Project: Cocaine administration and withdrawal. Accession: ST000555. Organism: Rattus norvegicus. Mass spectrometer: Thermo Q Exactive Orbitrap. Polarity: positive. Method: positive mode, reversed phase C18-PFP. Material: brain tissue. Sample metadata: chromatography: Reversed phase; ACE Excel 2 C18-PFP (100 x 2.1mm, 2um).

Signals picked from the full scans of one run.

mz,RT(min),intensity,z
200.9,6.29,8.2e4,-
204.2,6.29,5.8e4,-
220.2,6.29,4.8e4,-
295.0,6.29,4.7e4,-
221.2,6.29,4.6e4,-
218.1,6.29,3.6e4,-
297.0,6.29,3.3e4,-
165.0,6.30,1.0e5,-
212.8,6.30,6.7e4,-
216.2,6.30,5.0e4,-
246.1,6.30,3.4e4,-
295.9,6.30,3.2e4,-
164.1,6.31,9.6e4,-
200.1,6.32,4.2e4,-
224.0,6.32,3.5e4,-
95.7,6.33,6.0e4,-
194.0,6.36,9.0e4,-
193.3,6.37,3.3e4,-
96.2,6.38,1.3e5,-
209.8,6.44,9.7e4,-
